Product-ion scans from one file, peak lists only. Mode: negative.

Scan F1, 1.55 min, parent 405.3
Peak m/z	intensity
134.9	40.8
144.9	31.8
170.8	27.5
173.9	48.1
277.2	83.8
291.2	64.7
297.2	35.2
305.2	37.4
339.2	32.5
358.3	76.6
374.3	31.9
378.2	88.8
395.2	44.5
405.3	100.0

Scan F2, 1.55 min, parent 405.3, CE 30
Peak m/z	intensity
62.0	100.0
74.3	22.7
95.5	22.8
107.8	25.4
166.8	22.9
204.3	25.5
209.2	47.4
303.5	53.3
303.5	43.2
303.5	97.2
303.5	81.3
303.5	25.7
303.5	53.3
303.6	23.1

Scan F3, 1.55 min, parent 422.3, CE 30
Peak m/z	intensity
53.3	15.6
62.0	100.0
71.2	15.9
76.7	17.8
107.8	18.0
163.3	16.5
209.2	21.7
209.2	30.9
215.1	16.1
303.5	18.4
303.5	43.9
303.5	70.9
303.5	31.1
384.0	15.7

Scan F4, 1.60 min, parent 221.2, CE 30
Peak m/z	intensity
52.5	5.9
60.6	7.2
70.5	5.9
71.1	6.0
74.1	6.7
98.8	5.4
110.6	5.5
122.6	5.5
131.1	5.7
175.6	5.5
191.6	5.9
209.2	5.4
220.8	7.0
221.2	100.0

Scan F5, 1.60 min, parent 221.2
Peak m/z	intensity
134.9	51.7
136.9	16.9
144.9	100.0
173.9	30.1
193.9	16.7
221.2	34.8

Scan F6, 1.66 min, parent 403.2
Peak m/z	intensity
132.9	25.4
134.9	42.0
144.9	34.4
159.0	25.8
170.8	28.4
173.9	46.3
277.2	100.0
291.2	72.0
297.2	35.1
305.2	41.5
319.2	26.4
358.3	40.6
403.2	39.7

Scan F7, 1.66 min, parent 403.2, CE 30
Peak m/z	intensity
52.5	15.6
56.8	17.3
60.9	15.8
69.0	16.5
89.4	16.2
140.0	16.5
145.9	16.3
169.6	16.5
243.2	16.6
303.5	23.5
303.5	19.2
368.8	16.7
371.2	16.8
403.2	100.0

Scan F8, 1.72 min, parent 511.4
Peak m/z	intensity
511.4	100.0

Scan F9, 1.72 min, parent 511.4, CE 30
Peak m/z	intensity
65.8	73.3
85.2	61.6
95.5	60.6
107.8	62.8
111.8	58.1
149.0	53.6
209.2	67.2
279.7	53.6
280.1	59.7
303.5	100.0
303.5	79.4
303.5	91.1
303.5	96.2
303.5	71.2

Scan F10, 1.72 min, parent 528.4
Peak m/z	intensity
134.9	38.2
144.9	27.1
173.9	36.4
277.2	68.1
291.2	50.1
295.2	32.8
305.2	32.3
358.3	25.9
473.2	24.0
483.2	71.5
484.2	24.8
511.4	100.0
512.4	31.1
528.4	57.9

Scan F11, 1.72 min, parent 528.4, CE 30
Peak m/z	intensity
56.4	14.0
62.0	100.0
64.5	13.8
65.5	13.9
68.2	14.4
68.4	16.1
99.0	15.0
107.8	13.9
160.6	16.6
209.2	15.4
239.9	13.9
303.5	15.0
303.5	21.5
303.5	43.5

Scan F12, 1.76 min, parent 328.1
Peak m/z	intensity
134.9	71.4
144.9	54.8
173.9	71.1
277.2	100.0
291.2	72.8
295.2	78.2
305.2	46.6
328.1	95.3

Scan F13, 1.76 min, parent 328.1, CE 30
Peak m/z	intensity
71.2	23.9
84.5	23.7
92.4	24.2
99.9	100.0
107.8	28.2
115.9	80.7
116.9	93.2
151.8	23.5
199.2	60.6
209.2	33.7
218.3	23.6
303.5	40.4
303.5	25.4
303.5	38.9

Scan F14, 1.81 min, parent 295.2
Peak m/z	intensity
134.9	60.3
144.9	54.7
159.0	38.1
173.9	71.6
277.2	100.0
291.2	74.8
295.2	93.3

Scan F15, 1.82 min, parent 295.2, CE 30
Peak m/z	intensity
58.5	10.7
63.1	9.3
70.2	9.2
71.0	11.3
71.8	9.6
75.1	10.5
76.4	10.4
96.2	9.5
107.8	10.5
107.8	12.2
140.8	9.6
234.9	10.7
273.4	9.8
295.2	100.0

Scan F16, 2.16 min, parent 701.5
Peak m/z	intensity
701.5	100.0

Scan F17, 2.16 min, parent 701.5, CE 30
Peak m/z	intensity
52.2	19.1
62.0	29.2
65.9	21.9
71.0	20.0
71.5	19.0
150.0	20.9
275.9	19.7
303.5	25.5
303.5	30.8
303.5	100.0
303.5	33.8
303.5	59.3
303.5	34.4
606.5	19.0

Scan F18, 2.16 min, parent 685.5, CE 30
Peak m/z	intensity
61.2	34.7
62.0	45.6
65.5	35.1
107.8	35.5
163.3	38.4
212.4	34.3
240.0	37.1
303.5	48.4
303.5	100.0
303.5	73.0
303.5	60.5
451.3	35.2
527.0	35.1
601.0	34.8

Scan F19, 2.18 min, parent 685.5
Peak m/z	intensity
134.9	65.7
136.9	23.1
144.9	100.0
149.9	18.0
159.0	37.3
173.9	38.4
193.9	19.4
277.2	40.6
291.2	31.1
305.2	18.3
483.2	26.7
685.5	30.7

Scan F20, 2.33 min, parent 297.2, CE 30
Peak m/z	intensity
52.4	9.1
58.0	9.4
59.0	100.0
71.6	11.8
73.6	9.5
108.6	9.5
173.5	9.6
180.8	9.1
187.0	9.2
207.1	14.1
207.1	10.7
209.2	12.0
297.2	9.5
297.2	46.8

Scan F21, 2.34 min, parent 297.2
Peak m/z	intensity
134.9	28.5
136.9	9.3
144.9	78.9
145.9	8.7
159.0	53.9
160.9	8.7
173.9	18.3
193.9	8.8
277.2	100.0
278.2	15.8
291.2	77.0
292.2	11.7
293.2	14.1
297.2	30.3

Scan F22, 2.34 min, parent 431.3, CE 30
Peak m/z	intensity
56.6	22.0
68.0	19.3
95.5	23.5
105.6	18.9
111.3	19.8
153.4	18.8
158.6	19.8
186.7	18.5
212.6	18.6
220.7	22.9
241.2	19.0
303.5	29.9
352.7	19.8
431.3	100.0

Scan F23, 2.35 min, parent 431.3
Peak m/z	intensity
134.9	32.5
136.9	10.0
144.9	69.4
159.0	45.7
173.9	14.1
277.2	100.0
278.2	16.0
291.2	75.1
292.2	12.4
293.2	14.0
297.2	25.6
305.2	46.9
319.2	30.8
431.3	11.1

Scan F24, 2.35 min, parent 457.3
Peak m/z	intensity
457.3	100.0

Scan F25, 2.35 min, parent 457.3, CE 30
Peak m/z	intensity
59.2	6.2
60.9	5.5
65.8	5.8
140.8	5.7
148.8	5.9
296.7	5.6
303.5	9.1
303.5	6.3
303.5	9.0
303.5	5.8
303.5	9.3
303.5	8.9
453.9	6.2
457.3	100.0

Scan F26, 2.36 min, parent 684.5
Peak m/z	intensity
683.5	78.6
684.5	100.0

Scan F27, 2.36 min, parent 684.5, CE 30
Peak m/z	intensity
62.0	100.0
71.5	12.0
95.5	10.9
107.8	11.2
133.3	11.0
140.8	11.6
209.2	19.3
303.5	28.3
303.5	17.5
303.5	18.9
472.3	11.3
581.1	11.0
585.6	10.9
588.3	11.2

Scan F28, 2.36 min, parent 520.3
Peak m/z	intensity
134.9	30.9
144.9	69.1
159.0	46.8
173.9	17.7
277.2	100.0
291.2	74.1
297.2	19.5
305.2	46.1
319.2	29.4
457.3	34.1
473.3	29.9
483.2	17.2
483.3	25.4
511.3	40.2

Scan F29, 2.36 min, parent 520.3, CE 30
Peak m/z	intensity
55.4	50.5
60.9	58.2
66.5	53.0
67.6	54.5
74.8	49.0
103.3	50.9
107.3	53.3
140.7	51.3
141.3	53.8
284.3	52.7
303.5	66.5
303.5	89.2
327.7	53.7
373.2	100.0

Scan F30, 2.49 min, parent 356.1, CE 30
Peak m/z	intensity
61.2	20.4
63.8	20.0
68.4	19.8
95.5	22.5
99.9	100.0
115.9	66.0
116.9	76.0
143.2	20.6
209.2	33.9
227.2	47.1
300.2	19.8
303.5	32.4
303.5	82.7
330.1	32.8

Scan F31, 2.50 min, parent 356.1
Peak m/z	intensity
134.9	85.8
144.9	78.0
159.0	65.1
173.9	72.9
277.2	74.8
291.2	54.6
356.1	100.0

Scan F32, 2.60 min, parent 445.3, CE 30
Peak m/z	intensity
71.4	10.7
102.6	10.9
122.6	10.9
209.2	20.5
275.2	11.4
303.5	10.7
303.5	14.1
303.5	42.7
303.5	26.1
345.4	10.8
417.3	10.9
426.0	11.2
445.3	100.0
445.3	55.2

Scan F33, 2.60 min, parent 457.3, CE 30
Peak m/z	intensity
63.3	15.2
68.6	15.6
71.4	15.9
85.2	15.5
86.0	15.8
126.6	15.1
161.7	16.7
164.2	14.9
254.5	15.0
255.6	14.8
303.5	43.8
322.8	15.1
381.8	17.0
457.3	100.0

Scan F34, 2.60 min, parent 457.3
Peak m/z	intensity
134.9	42.5
144.9	58.5
159.0	65.4
173.9	41.7
277.2	100.0
291.2	72.9
293.2	16.4
305.2	41.7
319.2	28.7
320.0	27.2
384.2	18.2
445.3	47.3
457.3	31.2

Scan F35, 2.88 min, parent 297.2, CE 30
Peak m/z	intensity
58.5	11.4
58.8	12.0
66.0	12.0
70.6	11.2
71.0	18.5
71.4	11.1
207.1	11.5
218.0	11.2
251.2	22.3
253.3	29.6
297.1	14.9
297.1	14.5
297.2	49.6
297.2	100.0

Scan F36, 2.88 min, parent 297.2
Peak m/z	intensity
134.9	12.4
144.9	33.2
149.9	5.2
159.0	26.2
160.9	4.1
173.9	6.3
193.9	7.6
277.2	100.0
278.2	15.8
279.2	4.3
291.2	77.0
292.2	13.3
293.2	15.5
297.2	8.7

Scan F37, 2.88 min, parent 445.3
Peak m/z	intensity
445.3	100.0

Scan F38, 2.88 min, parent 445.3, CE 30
Peak m/z	intensity
209.2	6.1
209.2	6.6
209.2	5.8
209.2	6.6
303.5	7.6
303.5	8.1
303.5	15.4
303.5	6.9
303.5	8.3
303.5	12.6
303.5	18.1
303.5	9.5
359.2	9.5
445.3	100.0

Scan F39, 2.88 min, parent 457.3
Peak m/z	intensity
457.3	100.0

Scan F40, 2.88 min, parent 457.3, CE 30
Peak m/z	intensity
97.3	9.9
107.8	10.6
209.2	16.3
303.5	16.4
303.5	30.3
303.5	41.9
303.5	47.0
303.5	29.3
303.5	29.8
303.5	10.7
303.5	33.8
303.5	27.9
303.5	14.9
457.3	100.0

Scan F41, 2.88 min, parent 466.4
Peak m/z	intensity
466.4	100.0

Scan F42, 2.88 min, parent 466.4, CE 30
Peak m/z	intensity
56.6	14.1
65.9	13.4
99.0	83.2
169.1	27.0
209.2	13.1
209.2	21.1
209.2	22.1
209.2	14.8
217.1	13.2
303.5	30.9
303.5	37.9
303.5	39.0
303.5	22.5
466.3	100.0

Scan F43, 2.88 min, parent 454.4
Peak m/z	intensity
454.4	100.0

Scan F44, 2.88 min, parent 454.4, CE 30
Peak m/z	intensity
57.0	20.1
57.0	14.3
58.9	13.5
65.7	14.6
68.7	12.4
77.1	14.1
113.1	100.0
122.6	12.3
157.1	22.4
163.3	12.4
163.3	12.4
303.5	74.1
303.5	46.0
303.5	45.3

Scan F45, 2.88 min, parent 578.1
Peak m/z	intensity
144.9	6.6
159.0	5.4
277.2	23.4
278.2	3.7
291.2	17.4
293.2	3.3
305.2	11.0
319.2	6.9
459.3	100.0
460.3	30.9
483.3	7.0
511.3	15.4
512.3	5.3
527.2	3.2

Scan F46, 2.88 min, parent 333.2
Peak m/z	intensity
134.9	8.8
144.9	15.3
159.0	16.8
173.9	10.0
277.2	100.0
278.2	15.5
291.2	76.1
292.2	11.9
293.2	15.5
305.2	45.3
306.2	7.7
319.2	30.8
320.2	5.5
333.2	5.0

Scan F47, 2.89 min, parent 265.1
Peak m/z	intensity
129.9	17.5
134.9	40.0
136.9	14.1
144.9	72.0
149.9	18.2
159.0	100.0
160.9	13.7
173.9	56.8
177.9	24.9
193.9	21.4
242.2	14.4
243.2	13.2
261.9	12.4
265.1	22.7

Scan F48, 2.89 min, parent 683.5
Peak m/z	intensity
144.9	11.1
159.0	10.3
277.2	37.0
278.2	5.5
291.2	27.6
292.2	4.9
293.2	4.8
305.2	16.4
319.2	11.1
459.3	100.0
460.3	31.1
483.3	10.1
511.3	23.5
512.3	8.2

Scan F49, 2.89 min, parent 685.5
Peak m/z	intensity
685.5	100.0

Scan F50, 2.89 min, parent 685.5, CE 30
Peak m/z	intensity
58.8	20.0
62.0	25.3
68.6	21.3
95.5	20.8
104.9	20.5
140.8	20.4
209.2	36.9
303.5	50.0
303.5	100.0
303.5	64.2
303.5	68.1
303.5	60.4
589.5	22.0
677.3	20.3

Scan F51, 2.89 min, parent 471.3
Peak m/z	intensity
471.3	100.0

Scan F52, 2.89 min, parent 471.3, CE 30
Peak m/z	intensity
61.9	17.0
69.0	18.3
75.1	17.9
198.4	16.8
202.7	19.7
209.2	23.3
267.7	18.8
288.4	17.5
303.5	53.9
303.5	68.8
310.6	17.5
436.3	17.2
453.2	18.5
471.3	100.0

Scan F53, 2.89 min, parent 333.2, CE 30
Peak m/z	intensity
80.0	80.4
125.9	22.3
139.9	20.1
209.2	15.9
209.2	20.3
303.5	30.5
303.5	15.0
303.5	14.6
303.5	37.2
303.5	41.8
303.5	39.2
303.5	28.6
303.5	39.0
333.2	100.0

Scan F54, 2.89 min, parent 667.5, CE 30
Peak m/z	intensity
56.7	33.8
63.4	34.8
65.9	36.5
68.5	34.3
92.5	37.9
95.5	33.9
209.2	77.2
303.1	40.8
303.5	57.0
303.5	100.0
303.5	39.7
303.5	99.9
392.1	35.3
481.4	34.4

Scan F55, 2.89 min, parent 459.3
Peak m/z	intensity
459.3	100.0

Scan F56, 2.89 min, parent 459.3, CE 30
Peak m/z	intensity
209.2	3.4
209.2	3.5
303.5	5.3
303.5	7.0
303.5	3.7
303.5	4.6
303.5	4.3
303.5	8.2
303.5	4.9
359.2	3.1
373.2	19.2
406.2	3.5
459.3	3.2
459.3	100.0

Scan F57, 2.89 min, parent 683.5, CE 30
Peak m/z	intensity
51.3	81.7
51.3	73.3
54.2	71.8
60.2	74.3
65.9	72.5
69.0	90.9
148.7	82.9
182.4	72.9
242.0	71.4
245.4	70.9
303.5	100.0
542.0	95.9
542.6	80.3
600.2	76.2

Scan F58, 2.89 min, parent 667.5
Peak m/z	intensity
144.9	10.5
159.0	9.8
277.2	35.5
278.2	5.7
291.2	26.9
293.2	5.0
305.2	16.6
319.2	11.2
459.3	100.0
460.3	30.9
483.3	10.9
511.3	23.2
512.3	7.9
527.2	4.6

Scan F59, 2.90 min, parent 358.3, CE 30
Peak m/z	intensity
61.8	15.1
65.3	17.1
65.4	21.5
68.0	17.3
70.8	16.8
76.8	14.6
76.9	13.6
77.0	15.3
112.4	13.7
226.0	16.9
249.1	14.5
267.0	15.6
303.5	100.0
332.1	18.5

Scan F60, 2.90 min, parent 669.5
Peak m/z	intensity
669.5	100.0

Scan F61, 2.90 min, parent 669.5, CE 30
Peak m/z	intensity
65.2	27.5
107.3	27.9
107.8	27.4
209.2	28.7
209.2	28.4
303.5	37.2
303.5	70.6
303.5	84.4
303.5	100.0
303.5	44.8
303.5	28.5
385.0	28.5
512.9	28.0
584.9	28.5

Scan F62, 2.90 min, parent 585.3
Peak m/z	intensity
585.3	100.0

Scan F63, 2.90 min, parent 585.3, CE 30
Peak m/z	intensity
209.2	36.9
209.2	31.6
209.2	37.1
209.2	28.9
303.5	46.9
303.5	59.6
303.5	72.5
303.5	85.5
303.5	57.1
303.5	54.4
303.5	35.0
511.4	23.2
521.3	100.0
567.3	30.1

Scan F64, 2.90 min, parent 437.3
Peak m/z	intensity
134.9	5.6
144.9	11.6
159.0	16.4
173.9	9.1
277.2	100.0
278.2	15.8
291.2	77.5
292.2	12.0
293.2	14.5
305.2	46.7
306.2	8.4
319.2	32.0
320.2	5.7
411.2	9.2

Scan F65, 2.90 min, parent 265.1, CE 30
Peak m/z	intensity
58.2	7.8
59.1	8.3
61.3	7.8
63.7	8.5
63.7	8.7
66.2	8.6
68.9	11.8
71.9	8.4
85.2	8.2
95.6	8.1
97.0	100.0
99.2	8.0
148.9	7.8
265.1	60.0

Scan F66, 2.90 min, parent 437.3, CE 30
Peak m/z	intensity
303.5	6.5
303.5	19.5
303.5	11.3
303.5	15.0
303.5	8.0
303.5	11.6
303.5	6.0
323.1	9.4
329.2	11.0
347.2	100.0
421.2	8.5
437.2	41.1
437.3	6.2
437.3	19.0

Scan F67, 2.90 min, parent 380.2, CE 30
Peak m/z	intensity
99.9	10.7
116.9	100.0
122.6	9.2
122.6	9.0
142.9	10.2
163.4	9.4
165.5	9.7
209.0	9.4
209.2	11.6
242.3	9.4
303.5	22.8
303.5	19.1
303.5	26.7
380.2	27.6

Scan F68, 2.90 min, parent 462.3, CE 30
Peak m/z	intensity
60.9	12.1
63.2	11.0
65.8	12.3
68.4	11.0
178.1	11.8
206.7	11.9
209.2	19.0
209.2	18.5
303.5	21.2
303.5	38.9
303.5	43.9
303.5	26.2
303.5	18.8
462.3	100.0

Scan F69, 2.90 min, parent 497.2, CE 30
Peak m/z	intensity
56.6	39.1
61.3	44.0
70.6	40.6
71.8	37.2
71.9	51.3
98.8	39.7
179.9	44.1
229.4	39.1
303.5	46.2
303.5	53.1
303.5	72.5
303.5	100.0
303.5	66.5
357.7	38.5

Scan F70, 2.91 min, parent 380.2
Peak m/z	intensity
134.9	11.6
144.9	32.2
159.0	25.6
173.9	8.4
193.9	9.0
277.2	100.0
278.2	14.1
291.2	75.5
292.2	12.4
293.2	16.2
305.2	47.5
306.2	7.6
319.2	30.1
342.9	6.4

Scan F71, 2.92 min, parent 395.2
Peak m/z	intensity
395.2	100.0

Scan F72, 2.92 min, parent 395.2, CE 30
Peak m/z	intensity
59.0	100.0
107.8	14.3
135.1	19.6
163.2	15.4
209.2	16.6
209.2	22.3
209.2	14.8
277.2	14.3
303.5	29.8
303.5	52.5
303.5	39.2
303.5	22.1
303.5	19.4
395.2	49.9

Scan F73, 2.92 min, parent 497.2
Peak m/z	intensity
144.9	6.8
159.0	6.2
277.2	25.2
278.2	3.8
291.2	17.7
292.2	3.1
293.2	3.6
305.2	11.6
319.2	7.3
395.2	2.9
459.3	100.0
460.3	31.9
461.3	3.5
483.3	7.6

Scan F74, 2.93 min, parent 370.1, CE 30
Peak m/z	intensity
53.9	30.7
61.5	29.3
66.3	33.2
66.7	30.7
99.9	77.1
101.0	29.2
115.9	100.0
116.9	69.6
218.8	30.1
241.2	35.1
303.5	54.8
303.5	36.6
344.2	36.8
370.1	30.9

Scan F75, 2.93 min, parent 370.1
Peak m/z	intensity
134.9	10.3
144.9	17.7
159.0	27.5
173.9	12.1
277.2	100.0
278.2	14.3
291.2	73.7
292.2	12.6
293.2	13.8
305.2	45.1
306.2	7.4
319.2	29.0
320.0	5.7
370.1	10.2

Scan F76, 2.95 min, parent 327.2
Peak m/z	intensity
327.2	100.0

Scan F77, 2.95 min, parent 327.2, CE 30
Peak m/z	intensity
58.9	41.7
77.4	43.5
94.3	43.2
95.5	42.7
116.8	42.1
118.7	41.9
229.2	50.2
259.1	44.4
263.1	81.2
281.1	85.9
283.2	77.8
286.3	47.0
303.5	54.6
327.2	100.0

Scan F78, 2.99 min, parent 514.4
Peak m/z	intensity
134.9	10.5
144.9	8.8
159.0	11.7
173.9	4.8
277.2	13.0
291.2	9.5
305.2	5.6
459.3	100.0
460.3	31.2
483.3	10.1
501.2	6.5
511.3	15.3
512.3	5.6
514.4	4.7

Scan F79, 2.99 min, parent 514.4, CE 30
Peak m/z	intensity
62.0	83.1
64.2	20.9
66.2	20.2
95.5	21.8
122.6	20.4
137.3	20.7
140.8	21.8
154.7	21.5
209.2	36.8
303.5	100.0
303.5	27.7
447.8	20.0
454.5	21.0
494.5	20.8

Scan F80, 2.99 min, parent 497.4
Peak m/z	intensity
134.9	12.2
136.9	4.2
144.9	11.9
159.0	15.4
173.9	7.1
277.2	13.4
291.2	10.2
305.2	6.5
320.0	4.5
459.3	100.0
460.3	31.3
483.3	12.5
484.3	4.3
497.4	5.9

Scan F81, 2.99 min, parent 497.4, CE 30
Peak m/z	intensity
55.2	85.7
57.2	75.3
57.2	71.4
61.6	74.7
72.3	72.3
172.0	69.4
190.8	72.2
201.7	69.8
220.6	71.7
303.5	98.3
303.5	100.0
343.2	72.8
361.7	80.1
426.7	71.3

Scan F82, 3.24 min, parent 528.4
Peak m/z	intensity
528.4	100.0

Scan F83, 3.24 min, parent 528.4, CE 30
Peak m/z	intensity
62.0	100.0
63.5	9.4
65.8	9.9
70.8	8.9
86.7	10.0
122.6	11.1
148.8	9.3
154.4	8.9
204.0	8.9
217.9	9.5
240.7	9.5
303.5	14.9
403.3	9.2
484.5	9.0

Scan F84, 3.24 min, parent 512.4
Peak m/z	intensity
511.4	100.0
512.4	31.3

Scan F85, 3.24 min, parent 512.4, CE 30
Peak m/z	intensity
61.1	26.7
61.1	24.2
63.2	24.8
65.8	23.8
68.6	23.5
71.2	29.4
76.4	29.4
122.6	23.7
203.9	24.2
209.2	34.8
303.5	100.0
303.5	58.0
303.5	33.3
466.3	31.6

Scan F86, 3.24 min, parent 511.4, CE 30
Peak m/z	intensity
197.6	23.5
209.2	24.8
209.2	39.4
209.2	33.8
209.2	32.7
268.9	23.7
293.1	23.9
303.5	55.2
303.5	100.0
303.5	90.4
303.5	49.6
303.5	47.3
303.5	54.9
465.3	92.4

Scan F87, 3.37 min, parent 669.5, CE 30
Peak m/z	intensity
62.0	24.2
71.1	19.4
113.0	26.6
170.1	32.7
170.9	19.8
200.1	24.9
209.2	29.4
209.2	34.9
292.1	19.6
303.5	64.2
303.5	62.5
303.5	100.0
303.5	77.1
408.8	21.3

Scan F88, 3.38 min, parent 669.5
Peak m/z	intensity
134.9	38.7
144.9	29.3
159.0	41.6
277.2	26.6
291.2	21.1
355.2	74.3
384.2	100.0
385.2	27.1
459.3	24.6
483.3	22.4
499.2	18.1
511.3	65.8
512.3	22.9
669.5	28.5

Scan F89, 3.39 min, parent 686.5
Peak m/z	intensity
134.9	29.4
144.9	19.8
159.0	32.6
277.2	23.1
355.2	97.2
356.2	22.0
384.2	100.0
385.2	26.2
483.3	20.5
511.3	61.0
512.3	21.8
594.4	19.2
669.5	20.2
686.5	19.8

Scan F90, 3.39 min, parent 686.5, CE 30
Peak m/z	intensity
57.6	9.1
62.0	100.0
66.2	8.9
66.2	9.2
71.3	10.5
95.5	9.1
107.8	9.0
219.4	9.4
287.9	9.0
303.5	9.3
303.5	56.1
303.5	28.0
303.5	29.1
545.0	9.3

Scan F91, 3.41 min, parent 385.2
Peak m/z	intensity
384.2	100.0
385.2	28.7
